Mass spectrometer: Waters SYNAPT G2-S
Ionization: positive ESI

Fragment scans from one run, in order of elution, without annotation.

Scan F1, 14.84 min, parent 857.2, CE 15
857.6 100
633.0 71
817.3 68
751.8 63
835.6 59
762.3 55
838.6 52
200.0 50
830.8 44
857.4 44
846.2 43
83.1 39
832.6 38
648.6 35
781.4 34
480.2 34
814.1 33
857.5 32
707.4 30
854.6 29
836.2 28
857.5 27

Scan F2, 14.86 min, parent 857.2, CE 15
857.3 100
852.7 89
529.0 81
842.4 55
833.4 49
384.8 48
857.5 43
852.3 40
800.2 40
775.2 34
805.1 34
622.2 34
857.1 30
781.9 30
801.0 30
803.7 29
537.3 29
595.9 28
682.9 28
846.2 27
682.4 26
777.3 26

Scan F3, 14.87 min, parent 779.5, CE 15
504.4 100
261.9 85
779.8 34
323.2 33
764.1 32
736.9 31
776.8 22
546.1 21
779.2 21
70.1 18
775.3 17
300.3 16
727.7 15
779.7 14
665.4 13
752.5 13
682.9 12
136.1 12
276.4 12
557.0 12
725.9 12
186.1 11

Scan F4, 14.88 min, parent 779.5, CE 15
547.8 100
641.0 90
486.8 63
602.7 57
762.0 45
669.6 43
542.7 39
640.0 39
713.6 39
195.1 36
717.4 36
210.1 33
672.8 32
300.1 31
718.9 27
139.1 26
398.5 26
352.2 25
779.4 25
747.4 24
217.1 24
733.7 23

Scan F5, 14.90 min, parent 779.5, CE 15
281.5 100
726.4 80
483.3 64
779.6 60
104.1 56
741.2 51
779.8 51
669.0 41
779.3 41
653.8 40
540.0 39
731.0 32
604.7 30
721.9 27
682.9 27
734.7 24
682.5 23
724.4 23
385.1 22
651.3 21
764.1 21
779.1 21

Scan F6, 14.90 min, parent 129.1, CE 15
102.0 100
112.1 40
91.6 30
102.8 30
58.0 28
111.1 26
96.9 22
102.4 16

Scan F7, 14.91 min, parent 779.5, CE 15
726.8 100
547.3 92
187.1 87
678.7 85
761.6 76
703.0 68
667.6 62
201.1 52
567.1 51
347.2 50
779.4 48
356.2 47
155.1 45
395.2 44
686.9 43
102.0 42
288.9 42
756.5 41
669.7 40
493.3 39
454.2 39
763.5 39

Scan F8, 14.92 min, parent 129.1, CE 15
112.1 100

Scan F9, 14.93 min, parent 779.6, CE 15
726.6 100
172.5 95
779.4 63
640.2 56
777.4 56
726.4 53
340.7 45
777.9 42
307.9 39
779.6 38
666.7 34
507.2 30
483.3 26
571.8 25
654.9 25
602.7 25
218.1 24
86.1 24
741.1 24
438.2 20
699.4 20
338.1 20

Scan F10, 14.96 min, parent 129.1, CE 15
129.1 100
112.1 89

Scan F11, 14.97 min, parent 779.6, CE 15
541.3 100
652.9 66
102.0 59
725.1 57
219.1 54
694.9 54
699.8 54
527.3 54
169.1 53
732.2 53
460.3 51
228.2 50
70.0 44
513.3 44
196.1 43
365.2 39
726.9 39
337.2 39
540.5 39
740.4 39
243.1 38
157.1 37

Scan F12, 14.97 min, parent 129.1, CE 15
112.1 100

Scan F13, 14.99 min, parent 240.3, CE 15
51.9 100
240.3 68
212.0 47
223.1 13
178.0 10
105.1 9

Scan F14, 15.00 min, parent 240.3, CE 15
240.3 100
87.4 21
104.2 18
132.1 16
180.1 15
240.2 14
183.1 11
192.0 11
224.1 11
83.7 10
140.9 7
184.5 7
196.5 7
